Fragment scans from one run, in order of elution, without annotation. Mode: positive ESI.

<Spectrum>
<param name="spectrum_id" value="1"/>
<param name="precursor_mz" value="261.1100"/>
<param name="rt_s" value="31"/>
<mz_values>77.041 99.044 100.989 108.045 113.065 139.075 160.019 170.995 174.064 175.045 177.012 184.973 185.088 197.033 213.153 223.039 231.056 242.149 244.096 246.068 249.090 261.111</mz_values>
<intensity_values>71 76 62 85 65 85 105 68 85 79 76 82 71 85 99 68 79 187 68 91 65 1000</intensity_values>
</Spectrum>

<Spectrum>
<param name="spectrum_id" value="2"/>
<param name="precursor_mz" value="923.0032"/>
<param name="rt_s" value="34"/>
<mz_values>185.950 229.922 245.937 247.931 250.912 259.934 321.928 341.933 431.950 451.953 453.948 545.953 565.964 657.971 675.985 677.974 678.982 697.025 789.884 789.989 790.979 923.010</mz_values>
<intensity_values>80 52 78 139 64 113 132 58 56 69 221 59 229 118 79 403 54 53 66 475 78 1000</intensity_values>
</Spectrum>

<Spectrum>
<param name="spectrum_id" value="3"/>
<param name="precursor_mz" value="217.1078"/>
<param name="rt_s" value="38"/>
<mz_values>105.033 109.068 111.077 135.080 145.051 147.005 154.966 161.997 167.031 171.002 172.099 193.003 195.049 195.118 197.008 197.063 198.088 199.063 204.058 205.006 215.021 217.105</mz_values>
<intensity_values>117 30 16 18 27 19 18 17 17 20 17 23 58 20 44 24 40 18 102 19 57 1000</intensity_values>
</Spectrum>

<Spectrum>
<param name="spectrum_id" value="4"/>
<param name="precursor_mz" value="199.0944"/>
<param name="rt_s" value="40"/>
<mz_values>82.072 83.049 95.049 105.040 112.078 116.063 123.080 139.036 140.070 158.943 166.089 181.084 183.073 188.059 199.096</mz_values>
<intensity_values>64 55 103 116 90 93 64 100 93 93 96 135 100 71 1000</intensity_values>
</Spectrum>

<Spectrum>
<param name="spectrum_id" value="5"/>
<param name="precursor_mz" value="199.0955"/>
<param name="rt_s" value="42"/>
<mz_values>94.040 95.046 99.083 105.035 121.062 139.110 148.991 153.054 155.058 158.960 163.025 165.054 175.120 176.008 176.973 179.049 181.079 192.031 193.035 193.070 199.093</mz_values>
<intensity_values>75 46 43 73 103 37 50 37 96 164 73 71 73 59 103 43 53 46 37 59 1000</intensity_values>
</Spectrum>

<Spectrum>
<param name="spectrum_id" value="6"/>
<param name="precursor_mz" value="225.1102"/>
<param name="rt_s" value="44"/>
<mz_values>106.044 107.091 123.042 128.065 149.063 160.109 163.023 165.095 167.047 178.126 182.988 193.026 197.007 206.062 207.030 207.143 209.153 225.112</mz_values>
<intensity_values>43 104 45 65 52 52 50 50 50 56 39 73 95 39 35 52 54 1000</intensity_values>
</Spectrum>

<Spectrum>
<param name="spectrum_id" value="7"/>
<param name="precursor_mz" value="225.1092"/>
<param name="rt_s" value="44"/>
<mz_values>79.052 83.048 106.037 118.076 123.046 124.080 125.063 141.090 143.961 155.002 155.030 155.077 159.969 164.039 166.046 172.015 174.969 179.075 182.085 184.947 190.994 225.109</mz_values>
<intensity_values>70 56 53 58 66 51 58 47 64 49 113 53 58 51 51 49 53 83 58 56 51 1000</intensity_values>
</Spectrum>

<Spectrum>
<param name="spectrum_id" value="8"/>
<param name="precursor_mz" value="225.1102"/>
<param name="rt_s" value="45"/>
<mz_values>105.033 106.035 115.039 119.088 139.113 143.959 149.063 154.060 160.120 167.066 177.065 177.980 180.099 182.029 183.001 195.067 197.010 202.995 207.061 213.090 213.969 225.109</mz_values>
<intensity_values>30 29 27 49 27 27 77 42 27 33 29 69 29 35 33 34 27 30 29 49 56 1000</intensity_values>
</Spectrum>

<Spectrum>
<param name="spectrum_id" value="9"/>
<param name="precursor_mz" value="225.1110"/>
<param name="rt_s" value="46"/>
<mz_values>84.962 98.065 99.041 105.034 117.979 123.044 129.078 133.060 143.956 144.089 151.041 152.041 160.967 161.057 179.951 181.039 184.994 189.140 207.120 209.126 215.092 225.111</mz_values>
<intensity_values>49 62 43 38 38 48 40 43 40 41 35 51 45 38 40 51 60 43 41 38 52 1000</intensity_values>
</Spectrum>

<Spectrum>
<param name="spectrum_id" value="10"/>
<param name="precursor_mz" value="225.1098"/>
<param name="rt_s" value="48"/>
<mz_values>95.085 99.044 105.039 123.111 138.068 138.093 162.029 165.094 178.120 180.109 181.087 183.063 185.047 187.013 192.053 192.090 203.024 206.082 207.134 213.062 216.063 225.109</mz_values>
<intensity_values>68 42 55 45 47 36 38 59 36 35 66 35 76 38 62 40 49 55 45 40 52 1000</intensity_values>
</Spectrum>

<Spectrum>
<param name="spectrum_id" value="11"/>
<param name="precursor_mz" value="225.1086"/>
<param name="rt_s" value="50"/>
<mz_values>95.054 109.104 131.980 138.966 145.964 153.053 165.091 175.094 176.076 178.124 179.003 182.982 185.993 209.076 209.197 210.927 225.111</mz_values>
<intensity_values>97 75 125 56 60 122 88 103 88 63 94 72 60 50 113 81 1000</intensity_values>
</Spectrum>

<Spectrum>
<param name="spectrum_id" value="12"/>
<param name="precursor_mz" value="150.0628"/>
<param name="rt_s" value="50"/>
<mz_values>77.032 88.015 95.130 105.011 105.036 118.992 120.082 131.092 132.001 150.061</mz_values>
<intensity_values>108 98 73 84 1000 70 73 143 112 524</intensity_values>
</Spectrum>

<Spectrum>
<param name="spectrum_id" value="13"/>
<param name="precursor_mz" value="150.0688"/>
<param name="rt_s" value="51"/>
<mz_values>78.038 105.034 121.029 122.022 132.008 133.065 135.104 136.112</mz_values>
<intensity_values>160 1000 110 115 110 80 230 145</intensity_values>
</Spectrum>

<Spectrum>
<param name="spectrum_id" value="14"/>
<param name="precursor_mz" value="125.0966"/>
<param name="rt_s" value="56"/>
<mz_values>83.050 84.961 97.064 107.086 125.098</mz_values>
<intensity_values>131 92 66 581 1000</intensity_values>
</Spectrum>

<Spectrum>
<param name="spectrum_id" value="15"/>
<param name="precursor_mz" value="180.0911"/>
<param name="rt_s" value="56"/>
<mz_values>83.051 92.059 98.976 115.009 124.041 127.046 132.077 138.030 141.023 147.036 151.070 162.078 169.061 171.088 173.061 175.019 175.977 180.094</mz_values>
<intensity_values>55 55 62 55 36 102 36 59 64 47 62 144 57 1000 70 53 38 715</intensity_values>
</Spectrum>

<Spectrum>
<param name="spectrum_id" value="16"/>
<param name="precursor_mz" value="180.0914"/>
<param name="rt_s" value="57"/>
<mz_values>82.023 85.063 105.049 105.070 125.094 137.019 139.963 143.108 144.063 145.015 151.073 153.060 159.973 163.042 166.053 167.084 171.086 172.073 173.039 180.092</mz_values>
<intensity_values>44 39 37 39 57 42 41 186 57 65 59 61 52 42 44 59 1000 42 65 987</intensity_values>
</Spectrum>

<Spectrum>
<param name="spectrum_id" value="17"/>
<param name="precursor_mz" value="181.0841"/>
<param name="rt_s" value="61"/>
<mz_values>108.962 111.082 113.968 118.925 129.977 133.017 134.958 137.061 140.066 141.952 150.057 155.033 158.974 159.973 162.085 168.087 171.082 175.028 181.083</mz_values>
<intensity_values>108 77 82 58 55 66 61 87 58 55 45 53 53 61 161 90 121 58 1000</intensity_values>
</Spectrum>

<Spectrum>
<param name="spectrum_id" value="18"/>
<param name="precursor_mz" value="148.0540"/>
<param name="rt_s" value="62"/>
<mz_values>98.031 105.034 113.963 125.020 131.977</mz_values>
<intensity_values>292 1000 189 245 245</intensity_values>
</Spectrum>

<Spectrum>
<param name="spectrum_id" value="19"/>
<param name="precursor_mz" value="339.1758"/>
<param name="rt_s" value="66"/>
<mz_values>181.084 182.096 183.101 337.024 337.103</mz_values>
<intensity_values>234 26 26 26 1000</intensity_values>
</Spectrum>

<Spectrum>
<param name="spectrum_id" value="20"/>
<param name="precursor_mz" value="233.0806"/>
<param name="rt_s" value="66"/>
<mz_values>87.046 95.082 105.034 106.041 177.122 211.058 219.097 222.048 227.974 233.077</mz_values>
<intensity_values>36 73 101 53 30 34 44 62 66 1000</intensity_values>
</Spectrum>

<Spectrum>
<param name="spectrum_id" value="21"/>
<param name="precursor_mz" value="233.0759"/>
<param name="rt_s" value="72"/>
<mz_values>105.034 126.098 145.100 147.085 155.077 156.063 160.995 171.043 172.059 177.045 178.999 181.073 197.016 199.024 201.921 209.068 210.031 215.129 223.108 228.907</mz_values>
<intensity_values>1000 168 200 168 208 184 144 200 256 168 296 328 496 184 200 136 176 208 360 136</intensity_values>
</Spectrum>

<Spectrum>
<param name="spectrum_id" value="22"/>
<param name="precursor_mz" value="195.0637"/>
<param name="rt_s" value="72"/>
<mz_values>77.038 89.062 105.033 116.967 135.045 135.082 149.096 170.965 177.085 183.076 190.968 195.064</mz_values>
<intensity_values>67 78 59 67 177 54 56 67 48 99 75 1000</intensity_values>
</Spectrum>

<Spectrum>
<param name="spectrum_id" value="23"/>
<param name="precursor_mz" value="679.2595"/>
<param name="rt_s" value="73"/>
<mz_values>137.932 268.907 337.068 337.107 338.113 339.140 365.138 365.223 366.090 366.135 367.025 367.141 389.979 407.091 419.079 419.782 428.980 440.536 510.103 581.415 601.075 679.258</mz_values>
<intensity_values>34 33 45 541 118 38 1000 48 62 201 38 62 52 42 35 34 34 40 35 38 33 43</intensity_values>
</Spectrum>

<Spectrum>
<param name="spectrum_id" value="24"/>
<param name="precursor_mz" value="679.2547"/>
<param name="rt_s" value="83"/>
<mz_values>123.043 139.038 151.013 222.046 239.007 241.040 243.023 245.033 326.940 337.105 338.100 365.056 365.091 365.138 366.142 368.411 383.110 479.096 495.190 536.613 598.229 621.072</mz_values>
<intensity_values>31 82 37 36 40 36 36 45 52 441 82 60 98 1000 194 38 34 33 37 55 37 45</intensity_values>
</Spectrum>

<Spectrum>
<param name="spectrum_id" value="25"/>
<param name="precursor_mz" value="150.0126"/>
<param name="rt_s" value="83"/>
<mz_values>101.027 105.034 106.042 110.974 121.027 122.024 127.054 131.999 135.051 135.102 150.013</mz_values>
<intensity_values>92 1000 140 84 65 75 78 73 110 54 205</intensity_values>
</Spectrum>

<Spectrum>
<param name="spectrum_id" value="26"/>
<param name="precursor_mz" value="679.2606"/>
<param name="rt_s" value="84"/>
<mz_values>139.037 217.049 244.095 255.097 337.064 337.107 338.109 340.736 355.029 364.281 365.015 365.135 366.087 366.137 367.166 469.534 478.725 481.115 501.239 514.001 550.940 551.116</mz_values>
<intensity_values>67 86 43 62 46 698 227 41 40 52 41 1000 68 395 68 44 56 41 51 43 44 43</intensity_values>
</Spectrum>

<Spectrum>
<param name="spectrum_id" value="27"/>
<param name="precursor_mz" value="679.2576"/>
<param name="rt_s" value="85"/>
<mz_values>165.043 260.098 275.046 291.099 319.054 337.104 338.093 341.166 365.138 366.143 367.115 367.160 387.971 422.843 432.119 460.994 475.136 502.587 543.249 600.599 624.113 677.192</mz_values>
<intensity_values>22 30 26 62 22 581 63 29 1000 205 22 62 25 46 28 28 22 31 33 30 28 41</intensity_values>
</Spectrum>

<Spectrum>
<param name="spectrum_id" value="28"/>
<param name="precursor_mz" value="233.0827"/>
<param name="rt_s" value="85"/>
<mz_values>99.026 105.035 115.042 141.058 144.980 189.068 197.015 209.075 212.944 215.022 224.962 231.094</mz_values>
<intensity_values>481 753 333 333 259 259 605 1000 296 543 420 309</intensity_values>
</Spectrum>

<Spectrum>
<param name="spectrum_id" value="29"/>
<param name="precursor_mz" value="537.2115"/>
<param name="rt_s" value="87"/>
<mz_values>187.070 216.031 223.092 225.110 226.110 256.968 265.141 267.023 291.085 296.824 325.203 337.055 337.105 338.065 338.110 339.114 340.112 354.081 377.101 429.002 432.936 476.132</mz_values>
<intensity_values>35 27 43 111 41 28 27 46 47 35 36 39 1000 46 211 50 44 30 33 33 32 31</intensity_values>
</Spectrum>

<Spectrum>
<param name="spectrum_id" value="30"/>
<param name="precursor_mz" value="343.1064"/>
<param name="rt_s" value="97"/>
<mz_values>96.049 105.035 111.009 116.936 139.039 145.049 160.993 163.075 164.079 177.092 181.071 202.140 211.011 245.186 257.072 262.063 267.168 279.126 284.029 309.099 314.944 325.668</mz_values>
<intensity_values>40 249 40 37 50 48 37 1000 129 40 75 47 37 43 48 57 43 47 43 35 37 42</intensity_values>
</Spectrum>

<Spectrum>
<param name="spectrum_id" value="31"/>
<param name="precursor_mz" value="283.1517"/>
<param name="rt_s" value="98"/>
<mz_values>105.075 110.979 111.038 113.061 123.045 141.054 149.059 149.093 163.028 164.049 165.004 172.090 193.041 197.012 232.986 243.039 259.023 260.057 273.030 275.078 281.136 283.156</mz_values>
<intensity_values>100 107 62 114 79 65 62 79 110 62 79 76 79 79 83 124 100 100 100 117 231 1000</intensity_values>
</Spectrum>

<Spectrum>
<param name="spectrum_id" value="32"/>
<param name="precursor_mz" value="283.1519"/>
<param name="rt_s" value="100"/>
<mz_values>83.088 97.102 105.035 111.040 132.995 145.882 179.002 181.050 184.066 189.093 207.101 209.217 223.094 225.073 229.163 247.094 261.985 265.142 266.142 271.082 273.067 283.151</mz_values>
<intensity_values>78 78 69 61 61 127 81 63 78 63 72 89 81 81 63 84 69 196 72 75 81 1000</intensity_values>
</Spectrum>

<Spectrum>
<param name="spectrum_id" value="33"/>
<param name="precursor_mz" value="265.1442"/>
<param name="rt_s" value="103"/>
<mz_values>77.040 95.048 107.084 109.098 123.081 135.079 136.057 139.046 145.105 152.100 156.089 159.114 167.096 175.075 176.013 189.092 203.106 214.070 243.092 247.136 251.086 265.145</mz_values>
<intensity_values>98 105 105 128 174 171 121 118 108 98 115 98 128 171 115 154 157 121 138 400 105 1000</intensity_values>
</Spectrum>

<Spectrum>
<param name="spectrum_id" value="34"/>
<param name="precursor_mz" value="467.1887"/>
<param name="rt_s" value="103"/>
<mz_values>99.043 146.997 151.010 183.100 189.041 197.012 203.055 207.070 211.096 217.053 232.026 247.031 280.715 281.281 285.065 286.087 291.088 291.139 343.113 349.112 409.024 467.190</mz_values>
<intensity_values>43 51 40 56 41 58 58 43 41 75 83 40 53 55 53 48 68 41 60 48 43 1000</intensity_values>
</Spectrum>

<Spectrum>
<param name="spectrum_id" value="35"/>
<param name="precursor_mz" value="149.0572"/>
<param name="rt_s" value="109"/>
<mz_values>77.039 91.016 105.034 116.970 119.088 121.063 122.028 133.017 135.100 149.060</mz_values>
<intensity_values>19 20 270 15 18 17 31 13 13 1000</intensity_values>
</Spectrum>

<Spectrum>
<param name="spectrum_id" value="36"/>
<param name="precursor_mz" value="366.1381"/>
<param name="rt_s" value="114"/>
<mz_values>87.048 172.946 182.061 185.080 198.040 199.028 201.012 219.100 247.004 258.101 262.110 288.884 301.116 313.050 315.043 318.867 334.097 342.170 347.171 349.163 355.186 366.141</mz_values>
<intensity_values>58 51 60 300 56 51 69 85 67 76 58 56 67 78 56 56 74 63 63 54 51 1000</intensity_values>
</Spectrum>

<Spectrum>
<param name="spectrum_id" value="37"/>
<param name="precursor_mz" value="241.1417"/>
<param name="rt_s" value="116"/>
<mz_values>98.975 107.054 109.101 116.987 146.063 149.063 153.088 159.000 163.041 163.120 179.034 181.055 182.045 203.059 211.943 217.041 218.940 220.010 223.154 235.027 239.130 241.138</mz_values>
<intensity_values>55 51 80 48 80 75 51 210 51 96 173 120 75 43 48 84 58 39 84 48 46 1000</intensity_values>
</Spectrum>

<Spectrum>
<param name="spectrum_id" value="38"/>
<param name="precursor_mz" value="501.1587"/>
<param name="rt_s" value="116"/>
<mz_values>102.060 149.014 154.060 185.073 186.096 241.113 241.139 247.085 261.117 266.998 268.158 273.096 274.112 281.143 283.152 285.063 285.166 289.134 323.058 404.214 498.240 501.162</mz_values>
<intensity_values>77 68 82 70 70 92 251 101 75 82 73 68 68 82 127 70 117 77 85 77 82 1000</intensity_values>
</Spectrum>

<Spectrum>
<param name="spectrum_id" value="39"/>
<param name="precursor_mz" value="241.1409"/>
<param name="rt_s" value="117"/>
<mz_values>86.099 98.978 102.090 109.066 123.007 127.039 140.989 151.038 159.999 170.106 177.008 181.052 187.112 199.037 201.084 207.145 212.051 223.133 225.118 230.060 235.047 241.140</mz_values>
<intensity_values>157 140 92 75 82 113 92 82 75 85 85 109 75 160 123 102 140 96 116 92 75 1000</intensity_values>
</Spectrum>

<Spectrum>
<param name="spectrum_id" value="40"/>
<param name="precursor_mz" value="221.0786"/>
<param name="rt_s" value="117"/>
<mz_values>77.039 87.046 105.033 130.048 141.100 154.031 165.053 168.045 175.073 176.952 203.997 215.024 216.023 216.089 221.081</mz_values>
<intensity_values>60 79 82 85 100 88 91 91 51 73 48 63 79 106 1000</intensity_values>
</Spectrum>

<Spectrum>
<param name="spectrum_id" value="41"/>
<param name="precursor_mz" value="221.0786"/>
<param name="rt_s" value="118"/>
<mz_values>119.049 160.088 161.096 178.938 179.073 179.127 184.072 189.077 205.071 217.002 219.066 221.076</mz_values>
<intensity_values>81 114 59 64 92 84 50 67 72 92 78 1000</intensity_values>
</Spectrum>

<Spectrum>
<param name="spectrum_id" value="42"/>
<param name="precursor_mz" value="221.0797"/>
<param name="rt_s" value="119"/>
<mz_values>84.962 97.973 135.064 136.111 145.017 147.044 155.061 161.066 196.041 197.015 198.027 202.116 204.083 209.062 209.082 217.077 221.081</mz_values>
<intensity_values>63 85 107 53 85 79 60 72 101 60 82 60 94 76 160 72 1000</intensity_values>
</Spectrum>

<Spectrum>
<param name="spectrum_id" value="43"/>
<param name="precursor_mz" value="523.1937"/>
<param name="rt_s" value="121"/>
<mz_values>113.065 140.055 151.037 185.084 209.082 213.046 248.927 254.016 260.991 265.109 267.125 277.059 279.084 283.158 314.134 337.106 338.109 377.959 386.087 402.072 442.126 498.488</mz_values>
<intensity_values>37 36 35 54 100 32 35 42 46 38 60 36 35 61 36 1000 376 32 38 35 42 61</intensity_values>
</Spectrum>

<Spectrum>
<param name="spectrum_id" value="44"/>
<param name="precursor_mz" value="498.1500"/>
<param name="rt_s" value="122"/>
<mz_values>115.038 133.049 153.056 154.064 178.061 185.080 186.089 194.060 197.081 209.080 223.060 227.089 232.056 259.063 268.067 281.105 283.152 317.127 351.108 403.091 453.135 498.149</mz_values>
<intensity_values>59 165 179 118 48 1000 75 47 110 138 47 168 45 93 50 178 45 131 62 80 53 712</intensity_values>
</Spectrum>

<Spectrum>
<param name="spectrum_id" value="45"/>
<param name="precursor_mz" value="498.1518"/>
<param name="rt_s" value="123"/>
<mz_values>87.045 115.040 125.060 133.049 150.078 153.056 154.063 185.081 186.087 197.085 209.081 227.093 228.096 237.026 259.064 281.109 317.084 317.125 347.131 403.085 453.133 498.150</mz_values>
<intensity_values>40 100 35 75 35 71 59 1000 95 34 108 66 33 39 54 109 48 62 42 37 59 505</intensity_values>
</Spectrum>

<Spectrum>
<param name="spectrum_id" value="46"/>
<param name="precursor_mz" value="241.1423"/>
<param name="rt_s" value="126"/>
<mz_values>77.060 96.090 98.976 111.028 123.042 123.087 123.120 149.102 153.134 157.034 159.080 180.066 181.044 195.035 205.047 205.155 206.111 207.139 224.104 225.131 228.091 241.140</mz_values>
<intensity_values>62 79 75 115 82 193 92 72 75 95 92 69 69 95 85 79 66 92 108 66 115 1000</intensity_values>
</Spectrum>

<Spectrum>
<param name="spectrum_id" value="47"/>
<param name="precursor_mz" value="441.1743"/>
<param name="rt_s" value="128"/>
<mz_values>87.049 137.058 140.078 172.056 175.075 225.071 227.048 233.079 241.145 251.129 258.094 267.054 287.071 295.098 303.156 313.121 328.065 338.123 345.123 364.078 432.706 441.173</mz_values>
<intensity_values>74 77 91 74 142 85 80 347 131 77 119 114 128 77 85 148 80 85 80 91 80 1000</intensity_values>
</Spectrum>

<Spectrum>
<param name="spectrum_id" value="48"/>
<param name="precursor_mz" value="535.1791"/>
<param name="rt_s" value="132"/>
<mz_values>167.071 191.029 191.070 217.089 225.033 227.093 255.120 261.066 261.111 279.095 301.075 337.107 351.151 378.094 391.103 398.141 410.071 439.207 444.158 521.168 532.670 535.180</mz_values>
<intensity_values>46 49 43 53 44 42 52 48 48 48 78 48 47 44 42 43 54 48 44 42 52 1000</intensity_values>
</Spectrum>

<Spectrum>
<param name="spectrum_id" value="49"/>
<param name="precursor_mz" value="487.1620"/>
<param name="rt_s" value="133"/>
<mz_values>123.044 181.052 209.078 210.080 223.062 243.057 267.155 281.138 301.072 302.078 303.070 360.106 484.160 485.210</mz_values>
<intensity_values>23 34 469 45 20 25 25 21 1000 109 46 20 22 42</intensity_values>
</Spectrum>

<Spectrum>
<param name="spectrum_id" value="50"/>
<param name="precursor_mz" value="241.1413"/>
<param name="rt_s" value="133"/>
<mz_values>109.104 123.078 125.068 126.058 131.086 135.086 138.045 157.084 161.962 167.108 177.129 183.098 199.020 202.016 205.120 207.100 211.941 212.101 224.138 228.068 237.112 241.143</mz_values>
<intensity_values>50 29 49 73 34 29 38 38 29 30 37 37 40 29 37 37 29 29 42 33 32 1000</intensity_values>
</Spectrum>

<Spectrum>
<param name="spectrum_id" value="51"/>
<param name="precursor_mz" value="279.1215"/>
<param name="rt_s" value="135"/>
<mz_values>92.051 93.055 95.015 108.045 109.049 122.069 123.076 124.087 125.069 125.089 156.012 157.015 158.007 186.034 187.040 197.815 204.043 205.046 206.039 213.115 233.056 264.116</mz_values>
<intensity_values>168 33 31 141 35 79 40 1000 36 68 624 41 42 220 69 39 897 138 77 183 36 35</intensity_values>
</Spectrum>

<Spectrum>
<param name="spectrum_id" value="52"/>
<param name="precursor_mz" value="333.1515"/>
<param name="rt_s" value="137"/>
<mz_values>79.056 105.033 106.036 107.086 118.026 144.076 149.060 150.064 154.067 161.063 163.041 181.047 220.081 236.930 243.051 253.038 266.113 282.089 290.175 308.069 331.143 333.151</mz_values>
<intensity_values>36 57 27 38 35 30 1000 128 29 34 43 35 33 26 31 34 28 35 27 26 28 465</intensity_values>
</Spectrum>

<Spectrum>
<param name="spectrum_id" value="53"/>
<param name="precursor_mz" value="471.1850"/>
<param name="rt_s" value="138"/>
<mz_values>123.051 134.087 134.989 181.076 207.069 209.080 215.018 233.082 234.088 237.021 241.071 243.080 261.105 317.079 356.138 386.137 440.173 454.244 467.974 469.170 469.255 471.187</mz_values>
<intensity_values>22 23 22 22 32 46 21 22 106 27 27 32 24 26 24 21 32 22 25 22 21 1000</intensity_values>
</Spectrum>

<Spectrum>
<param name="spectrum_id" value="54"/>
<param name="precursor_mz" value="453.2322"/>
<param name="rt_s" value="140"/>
<mz_values>124.858 150.070 163.042 163.068 190.998 239.075 239.129 243.141 255.105 267.125 276.056 302.133 330.210 340.139 359.109 368.148 374.165 390.144 408.145 435.219 436.236 453.230</mz_values>
<intensity_values>62 60 52 65 53 52 67 60 52 52 62 57 52 81 52 52 59 65 62 150 124 1000</intensity_values>
</Spectrum>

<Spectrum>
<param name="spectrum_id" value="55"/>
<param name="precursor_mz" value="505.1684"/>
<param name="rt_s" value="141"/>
<mz_values>136.072 145.056 161.074 172.079 181.050 225.151 237.037 248.140 249.106 267.156 281.134 282.143 295.159 307.113 321.166 327.085 373.122 434.170 445.032 502.166 503.159 505.171</mz_values>
<intensity_values>78 141 101 80 250 121 78 80 155 106 112 80 78 115 161 80 118 83 78 124 92 1000</intensity_values>
</Spectrum>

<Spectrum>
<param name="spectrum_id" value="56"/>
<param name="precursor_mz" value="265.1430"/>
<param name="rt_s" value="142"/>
<mz_values>111.045 161.099 163.077 170.073 171.084 175.070 177.010 182.069 189.085 192.092 193.084 193.119 198.102 209.084 210.154 211.114 213.965 225.105 229.119 248.113 249.108 265.140</mz_values>
<intensity_values>162 227 212 93 90 103 125 93 122 122 246 93 97 100 93 125 93 97 118 103 324 1000</intensity_values>
</Spectrum>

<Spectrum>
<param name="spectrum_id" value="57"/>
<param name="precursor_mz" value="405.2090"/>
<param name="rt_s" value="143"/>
<mz_values>105.072 167.073 177.018 201.031 207.098 225.008 235.070 237.040 237.107 249.122 268.093 272.104 276.002 316.156 335.083 336.992 347.168 348.178 359.046 369.102 371.018 405.207</mz_values>
<intensity_values>57 61 57 72 83 61 63 68 72 70 65 70 76 68 65 70 564 59 76 61 63 1000</intensity_values>
</Spectrum>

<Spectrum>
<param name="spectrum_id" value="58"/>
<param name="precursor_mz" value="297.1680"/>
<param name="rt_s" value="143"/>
<mz_values>99.042 111.081 121.106 125.096 130.963 139.074 149.097 155.032 181.052 183.022 183.075 189.029 199.076 199.124 201.127 205.043 249.087 264.149 275.265 277.113 281.085 297.168</mz_values>
<intensity_values>116 134 78 83 71 78 139 86 136 76 68 73 91 98 71 108 118 83 65 113 83 1000</intensity_values>
</Spectrum>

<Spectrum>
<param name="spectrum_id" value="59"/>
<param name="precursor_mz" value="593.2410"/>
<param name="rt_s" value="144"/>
<mz_values>107.075 203.063 251.093 265.143 267.119 267.157 279.113 281.137 283.156 285.131 289.089 321.137 337.105 349.123 353.163 365.132 374.159 416.123 447.183 448.223 478.053 593.240</mz_values>
<intensity_values>29 29 30 53 40 42 44 82 114 76 59 46 135 59 42 73 28 40 58 31 31 1000</intensity_values>
</Spectrum>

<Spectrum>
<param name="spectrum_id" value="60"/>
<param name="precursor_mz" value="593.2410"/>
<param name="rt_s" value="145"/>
<mz_values>129.057 147.071 193.069 203.054 229.097 277.106 281.135 283.152 285.131 331.101 337.106 337.159 338.105 341.981 349.115 353.193 365.135 381.158 385.179 447.173 591.220 593.243</mz_values>
<intensity_values>45 56 40 53 53 44 211 264 68 42 285 49 44 39 117 63 52 39 42 47 41 1000</intensity_values>
</Spectrum>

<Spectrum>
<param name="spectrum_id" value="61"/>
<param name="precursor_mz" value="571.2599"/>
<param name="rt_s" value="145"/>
<mz_values>135.116 153.090 163.111 181.123 182.128 191.107 209.118 227.129 228.129 245.138 246.144 263.150 264.155 283.161 297.165 309.125 337.103 338.107 360.089 365.138 389.661 569.184</mz_values>
<intensity_values>64 110 110 313 48 74 299 277 70 202 56 1000 215 66 48 51 152 74 50 65 51 61</intensity_values>
</Spectrum>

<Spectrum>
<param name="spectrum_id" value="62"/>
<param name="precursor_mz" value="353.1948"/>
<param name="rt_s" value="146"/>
<mz_values>143.085 165.053 173.996 177.021 179.034 187.030 188.063 198.998 202.105 203.072 241.060 249.116 254.126 256.119 260.025 273.085 275.010 275.102 285.071 351.136 351.236 353.193</mz_values>
<intensity_values>121 89 83 86 98 80 80 92 115 83 95 106 83 86 106 141 92 89 118 95 89 1000</intensity_values>
</Spectrum>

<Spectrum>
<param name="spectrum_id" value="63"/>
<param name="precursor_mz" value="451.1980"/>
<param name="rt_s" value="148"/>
<mz_values>184.082 192.074 195.065 223.071 225.075 233.076 239.132 249.066 261.029 261.102 263.084 265.102 267.158 268.171 277.103 279.174 283.059 316.072 330.234 333.112 363.117 421.187</mz_values>
<intensity_values>316 429 337 357 357 500 694 714 327 388 316 418 959 429 327 418 449 378 337 337 357 1000</intensity_values>
</Spectrum>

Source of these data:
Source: Homo sapiens
MS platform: maXis
Material: feces
Title: Danone fermentation study
Repository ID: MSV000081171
